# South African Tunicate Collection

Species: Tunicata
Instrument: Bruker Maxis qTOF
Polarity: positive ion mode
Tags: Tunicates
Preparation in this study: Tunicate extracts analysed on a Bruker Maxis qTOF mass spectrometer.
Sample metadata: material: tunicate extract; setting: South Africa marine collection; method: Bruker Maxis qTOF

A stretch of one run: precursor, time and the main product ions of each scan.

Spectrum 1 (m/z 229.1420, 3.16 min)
mz,intensity
138.967,7
145.928,5
163.023,5
164.981,7
171.097,7
175.117,7
186.036,8
197.098,11
200.947,7
208.969,6
210.147,5
227.179,5
229.142,100

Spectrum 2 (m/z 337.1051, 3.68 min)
mz,intensity
157.083,15
198.988,13
205.132,16
248.892,17
293.171,18
308.894,14
335.118,13
337.104,100

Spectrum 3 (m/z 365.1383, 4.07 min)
mz,intensity
156.138,4
163.107,4
182.191,100
183.156,8
183.194,24
185.114,10
205.130,5
265.107,6
289.108,5
345.184,6
365.136,4

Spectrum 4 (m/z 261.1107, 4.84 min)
mz,intensity
98.974,6
119.084,7
132.956,7
149.128,5
173.095,5
195.018,10
200.979,7
201.126,5
217.106,7
243.082,7
259.129,5
261.111,100

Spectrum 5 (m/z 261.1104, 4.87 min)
mz,intensity
120.993,8
128.064,6
150.107,13
159.022,9
177.003,11
205.055,9
215.065,9
217.021,8
243.080,7
259.121,5
259.178,7
261.109,100

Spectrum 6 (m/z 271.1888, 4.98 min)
mz,intensity
121.101,5
168.112,7
185.133,7
235.137,11
240.114,7
251.107,7
269.073,5
269.165,5
269.224,5
271.190,100

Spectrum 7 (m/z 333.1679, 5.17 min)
mz,intensity
129.028,9
147.082,17
149.058,10
163.114,14
189.112,5
191.070,8
218.953,11
222.902,6
229.082,6
230.104,9
265.111,7
269.098,6
273.063,6
292.101,8
293.092,7
315.152,6
331.186,18
333.166,100

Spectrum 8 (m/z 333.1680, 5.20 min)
mz,intensity
133.099,8
141.068,9
149.059,16
150.061,11
163.112,12
239.150,6
244.128,8
247.091,5
251.082,7
255.042,10
267.130,5
277.104,6
296.100,8
301.215,9
305.171,6
313.998,8
331.156,6
333.167,100

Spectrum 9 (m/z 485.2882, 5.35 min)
mz,intensity
136.080,24
158.078,24
185.150,23
209.135,31
227.178,24
256.834,27
261.109,100
262.112,29
310.662,23
319.243,33
320.241,33
337.247,59
376.109,23
412.288,33
413.283,40
448.315,22
466.317,75
482.227,29

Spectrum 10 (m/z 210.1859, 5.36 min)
mz,intensity
99.085,7
111.079,5
121.065,6
122.098,6
124.074,7
139.099,5
149.060,6
149.096,6
153.090,14
154.118,11
164.145,10
165.093,7
178.157,5
189.982,5
191.972,5
194.124,7
208.166,5
210.185,100

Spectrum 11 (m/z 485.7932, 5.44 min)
mz,intensity
177.117,38
227.141,50
252.164,39
261.109,53
296.178,41
337.252,39
338.246,69
351.901,42
412.280,100
413.267,50
430.290,64
431.152,39
431.288,59
466.315,72
467.323,60
470.292,44
484.267,81
485.787,49

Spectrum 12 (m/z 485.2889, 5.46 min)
mz,intensity
195.137,38
227.142,49
261.110,86
262.109,55
319.249,49
337.265,100
384.264,40
399.042,40
412.284,58
413.275,67
430.295,45
448.310,45
456.659,40
466.313,89
467.318,41
470.290,64
483.258,53
485.283,62

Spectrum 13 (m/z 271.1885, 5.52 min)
mz,intensity
95.085,3
105.072,5
121.062,3
125.103,4
143.077,3
145.096,9
147.112,3
205.030,5
230.759,4
242.109,4
244.132,6
246.995,4
252.107,4
253.148,4
256.198,3
262.138,5
269.172,7
271.189,100

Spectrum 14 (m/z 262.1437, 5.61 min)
mz,intensity
98.974,54
121.068,36
157.101,41
161.015,43
187.076,44
203.115,41
203.140,38
230.107,41
234.114,35
249.140,36
253.130,41
260.109,38
260.144,42
260.241,32
262.141,100

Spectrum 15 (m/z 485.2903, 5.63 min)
mz,intensity
158.082,32
159.117,24
199.149,22
213.163,20
227.145,16
227.180,17
319.243,22
337.255,80
338.259,35
412.288,93
413.280,51
430.296,94
431.304,25
448.309,67
466.317,100
467.323,28
470.290,40
485.293,59

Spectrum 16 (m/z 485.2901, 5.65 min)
mz,intensity
158.082,11
209.135,15
213.163,15
227.143,17
319.244,15
320.241,16
337.253,46
338.257,15
412.284,53
413.273,23
430.295,44
431.299,13
448.304,35
449.309,13
466.315,100
467.322,37
470.289,17
485.288,23

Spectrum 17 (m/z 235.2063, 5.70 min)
mz,intensity
88.919,6
121.087,9
122.100,6
135.080,9
136.089,7
137.093,15
149.094,12
151.112,6
161.132,6
164.117,6
175.109,8
180.081,6
183.040,6
219.059,6
219.139,8
233.156,8
233.191,13
235.207,100

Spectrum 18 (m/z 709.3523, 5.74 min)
mz,intensity
149.060,28
163.112,31
279.090,50
297.102,35
357.092,47
375.104,79
393.112,94
413.160,30
483.206,70
484.210,43
505.136,42
523.155,23
541.163,100
597.224,76
598.234,28
653.287,71
654.295,43
709.350,55

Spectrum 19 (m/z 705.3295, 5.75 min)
mz,intensity
261.080,41
279.090,44
297.101,47
357.093,15
375.099,10
393.112,33
394.116,9
413.163,12
483.204,100
484.208,26
485.209,11
505.143,12
505.266,8
541.168,25
597.235,18
653.284,35
654.304,13
691.341,12

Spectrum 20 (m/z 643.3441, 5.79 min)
mz,intensity
237.117,7
256.050,5
274.119,5
311.181,6
330.166,7
331.203,5
333.167,100
334.170,17
335.180,6
337.104,31
337.173,5
338.110,6
412.091,5
413.276,5
417.702,5
421.164,5
456.923,6
641.293,5

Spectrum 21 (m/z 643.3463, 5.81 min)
mz,intensity
295.249,4
311.196,9
318.980,5
333.168,100
334.175,23
335.124,6
335.182,8
335.230,4
337.109,15
338.108,5
370.113,5
413.259,6
543.215,4
641.038,5

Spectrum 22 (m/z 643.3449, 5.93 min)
mz,intensity
133.101,4
315.123,5
333.169,100
334.172,16
335.147,4
335.183,5
337.105,23
338.108,8

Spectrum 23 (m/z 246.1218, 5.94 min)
mz,intensity
105.070,61
136.090,76
137.100,59
157.114,94
163.015,64
163.106,73
168.979,98
177.131,64
191.142,73
205.024,62
205.120,65
206.136,95
223.030,67
226.977,97
227.094,100
244.167,65
244.261,77
246.120,82

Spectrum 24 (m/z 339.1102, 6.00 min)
mz,intensity
157.082,6
172.091,4
177.065,4
189.174,5
195.181,4
223.887,4
240.229,5
247.183,4
287.149,4
297.910,5
301.215,5
317.227,5
319.186,5
337.106,100
337.198,17
337.264,5
337.298,5
339.111,6

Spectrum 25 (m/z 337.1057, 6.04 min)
mz,intensity
120.977,3
135.829,4
149.022,3
170.046,3
185.071,3
201.124,3
206.086,2
220.111,4
239.059,3
293.179,6
319.220,2
334.164,2
335.183,51
335.292,8
337.104,100

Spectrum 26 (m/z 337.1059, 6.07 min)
mz,intensity
239.127,4
317.172,4
335.184,100
335.294,11
337.105,74

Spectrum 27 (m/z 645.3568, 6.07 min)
mz,intensity
333.168,100
334.170,28
335.183,83
336.187,15
337.105,53
337.189,5
338.104,12

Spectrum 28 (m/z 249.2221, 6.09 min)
mz,intensity
121.063,6
122.073,5
133.028,5
135.089,5
137.095,7
143.082,5
149.096,8
150.109,7
171.843,6
178.125,6
195.104,7
203.143,6
218.199,5
233.162,5
247.128,6
247.168,5
247.197,8
249.221,100

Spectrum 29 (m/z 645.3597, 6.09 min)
mz,intensity
149.062,7
331.150,6
333.167,100
334.172,22
335.184,53
336.186,10
337.105,58
338.107,10

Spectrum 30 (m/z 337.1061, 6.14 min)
mz,intensity
107.087,2
129.080,2
141.832,3
142.081,2
153.052,2
215.097,4
249.147,2
293.172,6
301.214,3
317.166,2
317.211,2
317.283,3
321.244,2
334.170,2
335.182,13
335.258,2
335.295,8
337.106,100

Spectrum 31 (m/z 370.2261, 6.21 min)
mz,intensity
97.098,8
107.048,6
109.079,7
118.127,8
203.101,7
210.222,7
216.102,7
224.235,15
226.288,8
228.231,9
242.243,9
254.245,37
255.255,17
272.260,49
273.259,13
290.272,19
331.157,7
370.225,100

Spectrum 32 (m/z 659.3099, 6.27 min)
mz,intensity
237.001,9
275.062,9
293.068,17
311.077,12
317.213,8
323.160,9
333.164,30
334.170,8
347.221,10
349.138,100
350.141,36
351.139,17
367.144,36
368.154,8
371.157,7
385.153,22
446.033,7
659.310,94

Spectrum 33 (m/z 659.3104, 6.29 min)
mz,intensity
237.113,10
293.077,9
294.075,7
311.075,8
333.166,42
334.171,16
338.113,12
349.140,100
350.147,20
350.231,10
351.172,15
367.144,29
385.153,28
386.151,8
386.189,10
603.657,9
641.304,12
659.308,66

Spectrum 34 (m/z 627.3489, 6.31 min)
mz,intensity
277.233,4
281.097,4
298.089,4
301.204,4
311.182,5
313.144,5
315.195,5
316.282,6
317.140,14
317.175,10
317.209,9
320.184,6
333.168,100
334.171,19
335.178,9
337.104,11
473.180,5
483.236,5

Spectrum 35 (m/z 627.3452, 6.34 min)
mz,intensity
249.047,7
295.181,8
311.176,6
315.158,8
317.174,7
319.196,6
321.162,4
331.150,4
333.168,100
334.172,27
335.182,23
336.254,5
337.108,27
338.107,10
367.154,4
385.169,6

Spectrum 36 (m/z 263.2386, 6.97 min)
mz,intensity
111.082,8
121.090,15
123.102,8
124.076,11
126.091,11
134.099,8
135.087,6
163.116,9
173.039,8
207.138,6
219.175,13
221.112,7
229.184,8
243.141,7
261.113,23
261.149,11
261.182,10
263.238,100

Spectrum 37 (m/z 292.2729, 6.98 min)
mz,intensity
117.074,26
149.063,27
149.099,49
151.112,26
161.098,41
163.111,39
167.094,25
175.107,29
177.128,29
191.162,25
203.107,38
221.124,43
235.204,25
237.116,35
268.218,25
277.190,39
281.258,27
292.269,100

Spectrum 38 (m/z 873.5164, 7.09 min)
mz,intensity
317.140,20
318.146,11
335.155,48
336.152,13
353.165,15
539.264,16
540.273,17
541.161,21
594.210,10
595.331,100
596.334,58
597.225,12
597.328,14
615.339,12
616.362,9
709.354,27
710.355,14
765.413,11

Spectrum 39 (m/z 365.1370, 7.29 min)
mz,intensity
105.068,5
121.011,4
137.085,3
147.081,5
163.012,7
163.112,3
231.178,4
257.191,5
271.091,6
280.090,4
283.131,7
300.700,5
301.908,5
307.111,7
339.160,4
351.654,5
363.249,6
365.134,100

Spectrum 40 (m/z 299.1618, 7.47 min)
mz,intensity
107.084,9
149.066,8
213.139,8
254.205,8
257.153,100
257.246,11
258.157,34
258.255,8
259.169,9
260.166,8
263.094,8
275.164,36
276.168,12
279.191,8
283.156,10
286.158,10
297.182,8
299.164,24

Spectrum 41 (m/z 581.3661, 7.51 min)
mz,intensity
167.118,3
184.071,4
210.087,3
243.113,3
269.214,5
273.128,2
287.202,5
303.180,3
322.105,3
333.164,5
333.204,3
337.105,8
365.136,4
375.197,3
387.223,3
401.219,2
425.144,3
581.365,100

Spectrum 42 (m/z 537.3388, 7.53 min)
mz,intensity
153.168,3
184.073,3
186.088,3
221.114,5
223.241,4
241.257,3
261.108,2
277.180,3
285.187,3
299.162,4
300.214,2
301.137,3
301.235,2
303.140,3
305.702,2
333.176,3
410.719,2
537.339,100

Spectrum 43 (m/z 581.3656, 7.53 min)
mz,intensity
184.074,2
214.120,2
231.115,2
243.115,2
259.113,3
269.205,2
303.197,3
303.223,4
305.176,3
305.211,3
307.222,2
325.139,3
337.111,4
344.121,2
361.245,2
365.129,4
469.248,3
581.364,100

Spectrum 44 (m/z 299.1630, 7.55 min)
mz,intensity
109.103,2
121.975,2
186.161,2
215.084,2
226.965,2
257.153,5
257.245,2
261.181,2
265.239,2
271.126,2
277.190,2
281.243,2
282.284,2
289.131,2
293.117,2
297.182,2
297.238,2
299.163,100

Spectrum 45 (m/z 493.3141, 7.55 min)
mz,intensity
104.110,4
106.069,3
142.066,3
184.075,12
203.070,3
209.966,3
235.166,4
236.171,4
250.798,3
267.160,4
281.242,3
299.163,14
300.164,3
301.149,4
357.797,3
382.188,3
426.338,3
493.315,100

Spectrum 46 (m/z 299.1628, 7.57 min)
mz,intensity
121.102,6
147.122,6
159.966,7
183.026,7
221.110,7
222.093,7
239.235,6
251.110,6
257.151,13
257.247,7
265.090,6
275.162,7
278.300,6
279.237,10
280.994,6
281.205,9
282.277,20
299.161,100

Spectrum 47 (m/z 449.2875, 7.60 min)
mz,intensity
149.022,3
157.091,6
173.076,2
181.126,3
186.087,4
215.086,5
266.250,2
298.202,3
305.153,3
323.134,4
334.181,4
337.157,5
365.147,3
427.826,3
446.291,3
447.349,3
449.287,100

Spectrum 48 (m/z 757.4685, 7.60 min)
mz,intensity
139.054,6
184.071,6
337.113,7
361.231,4
365.136,14
366.139,7
621.274,4
737.494,4
757.470,100

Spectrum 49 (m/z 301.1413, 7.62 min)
mz,intensity
136.877,7
159.115,8
169.090,5
179.114,8
180.955,8
257.102,7
258.254,6
263.209,8
281.185,6
282.279,14
285.173,5
299.116,8
299.163,45
299.201,10
301.141,100

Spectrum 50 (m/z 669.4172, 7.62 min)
mz,intensity
184.074,1
220.215,1
317.212,1
328.660,1
331.174,1
337.102,2
338.110,1
348.170,1
355.218,1
361.231,2
365.135,1
391.284,1
461.231,1
507.253,1
557.287,1
660.811,1
666.465,2
669.419,100

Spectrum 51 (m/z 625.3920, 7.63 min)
mz,intensity
169.080,2
184.074,2
253.043,1
287.147,2
289.245,1
317.203,1
333.168,2
335.126,2
337.107,2
345.210,1
365.146,2
366.135,1
375.199,2
418.214,1
593.276,1
622.454,2
623.448,1
625.392,100

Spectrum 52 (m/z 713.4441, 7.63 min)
mz,intensity
165.094,3
184.073,4
215.101,3
331.185,2
337.115,3
353.137,3
365.140,6
421.233,2
433.230,2
456.105,2
709.493,5
710.482,2
713.444,100

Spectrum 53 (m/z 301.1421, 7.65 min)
mz,intensity
105.034,5
137.135,5
167.146,5
169.114,4
183.086,6
193.164,5
201.125,4
247.244,7
261.189,4
265.248,6
267.151,5
268.168,3
274.703,5
282.282,10
283.279,3
298.244,7
299.163,29
301.142,100

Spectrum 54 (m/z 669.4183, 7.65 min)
mz,intensity
184.076,3
301.139,1
329.206,2
355.172,2
358.240,2
361.249,2
365.135,4
366.139,2
556.173,2
666.465,2
669.418,100

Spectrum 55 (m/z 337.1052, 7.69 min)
mz,intensity
134.094,8
201.051,7
217.161,7
227.128,10
230.083,8
263.099,7
282.714,8
283.165,8
293.284,8
299.161,39
318.273,10
319.203,7
335.126,17
335.182,23
335.218,16
335.263,9
335.291,9
337.106,100

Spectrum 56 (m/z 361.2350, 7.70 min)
mz,intensity
105.032,50
139.019,8
151.108,7
163.076,86
164.079,23
203.104,10
208.184,5
301.140,15
332.210,10
343.395,8
347.271,7
359.223,5
361.236,100

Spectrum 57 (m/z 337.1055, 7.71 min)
mz,intensity
93.068,6
141.076,6
159.117,9
161.093,11
163.115,8
164.080,6
164.167,6
178.877,6
179.111,6
183.958,6
221.122,8
277.177,8
299.157,9
309.166,7
335.123,16
335.184,7
335.251,6
337.105,100

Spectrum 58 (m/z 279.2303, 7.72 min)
mz,intensity
149.024,100
150.028,10
277.181,7
277.212,5
277.257,5
279.233,5

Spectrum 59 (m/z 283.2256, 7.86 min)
mz,intensity
97.102,5
125.140,7
126.090,7
149.097,7
163.146,7
165.165,8
173.083,7
209.189,11
218.124,7
241.117,7
245.182,10
248.246,12
261.183,7
263.239,8
281.177,8
281.243,6
281.268,12
283.224,100

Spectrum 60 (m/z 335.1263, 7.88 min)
mz,intensity
137.061,5
143.083,4
173.084,4
193.092,4
196.072,4
220.814,5
249.060,4
261.145,5
282.243,4
287.144,4
293.179,5
295.892,4
316.199,3
333.107,3
333.168,25
333.246,3
333.336,3
335.126,100

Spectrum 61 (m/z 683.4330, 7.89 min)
mz,intensity
184.071,15
198.185,9
301.149,5
337.100,13
338.118,7
351.286,8
365.132,12
371.187,12
375.253,11
405.248,7
438.193,8
680.470,5
681.417,8
683.432,100

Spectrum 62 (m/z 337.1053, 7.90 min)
mz,intensity
131.076,6
140.048,5
149.009,5
227.114,5
293.170,4
319.260,5
321.248,5
335.127,28
335.177,9
335.256,5
337.106,100

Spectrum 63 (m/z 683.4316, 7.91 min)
mz,intensity
149.129,6
180.119,6
184.074,11
262.033,8
301.145,9
302.137,6
329.175,5
338.113,10
367.151,6
371.198,9
371.269,6
406.255,6
408.269,10
409.233,7
416.812,7
428.217,7
537.796,7
683.434,100

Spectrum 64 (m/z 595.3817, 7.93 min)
mz,intensity
142.065,5
175.104,5
184.076,11
283.227,6
301.141,28
302.144,5
303.148,6
315.157,7
315.195,8
317.249,5
319.226,5
333.173,5
364.252,7
393.114,5
509.275,5
578.344,5
592.399,8
595.379,100

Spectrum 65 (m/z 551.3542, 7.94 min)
mz,intensity
134.138,7
171.098,7
202.065,7
246.171,8
255.233,9
275.126,10
275.159,7
276.198,7
277.215,8
301.145,36
302.150,10
351.078,9
371.201,5
411.772,7
466.244,5
489.297,7
542.260,7
551.354,100

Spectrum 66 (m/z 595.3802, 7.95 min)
mz,intensity
184.075,9
227.201,2
243.119,3
259.116,3
301.142,16
302.143,7
315.153,3
315.177,3
316.299,2
317.123,3
317.212,4
317.243,4
319.139,2
319.179,2
321.217,3
344.112,2
511.271,3
595.381,100

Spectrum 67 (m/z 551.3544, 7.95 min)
mz,intensity
145.098,4
149.026,6
184.075,10
186.084,5
227.196,5
274.185,8
275.204,4
277.214,5
301.141,23
302.146,5
315.197,4
365.235,4
383.863,4
403.716,4
410.179,4
418.767,4
425.222,4
551.354,100

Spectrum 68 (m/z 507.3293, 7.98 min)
mz,intensity
104.106,7
121.102,4
156.071,5
184.076,12
227.202,7
301.142,100
302.145,17
303.142,6
507.327,73

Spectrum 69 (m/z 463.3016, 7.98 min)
mz,intensity
97.104,8
141.050,6
149.040,9
152.050,8
156.079,7
157.083,6
179.066,11
184.069,9
205.131,6
231.172,12
249.172,8
284.160,8
301.144,10
323.159,9
381.133,8
443.274,7
461.278,12
463.301,100

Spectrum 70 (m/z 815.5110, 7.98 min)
mz,intensity
163.113,8
184.073,19
476.196,7
551.300,7
615.365,6
631.577,5
815.513,100

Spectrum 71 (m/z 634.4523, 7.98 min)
mz,intensity
133.085,20
133.106,11
184.077,32
219.177,11
223.208,12
247.207,25
301.142,14
302.151,13
328.264,11
329.186,11
329.219,11
337.108,31
339.173,15
413.208,11
463.317,11
506.232,12
617.431,26
634.453,100

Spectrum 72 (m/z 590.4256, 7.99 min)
mz,intensity
104.104,20
184.076,25
244.128,20
247.209,31
261.106,24
283.223,35
292.235,20
301.143,40
306.171,20
315.187,32
333.167,60
337.110,28
382.796,20
550.423,19
573.397,68
574.413,23
575.395,20
590.423,100

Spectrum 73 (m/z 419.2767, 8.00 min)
mz,intensity
107.087,5
111.082,6
119.085,5
209.151,6
209.190,100
210.194,16
225.135,6
227.203,12
281.076,6
290.338,6
291.230,6
309.132,6
320.733,6
357.233,7
412.273,8
416.236,8
417.257,10
419.277,87

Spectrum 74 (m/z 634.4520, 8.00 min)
mz,intensity
147.079,12
156.081,16
184.073,51
247.202,12
291.232,17
301.142,16
333.169,21
337.100,31
359.219,15
365.258,16
397.236,12
411.764,18
476.748,22
593.276,12
617.423,28
618.417,17
632.429,18
634.451,100
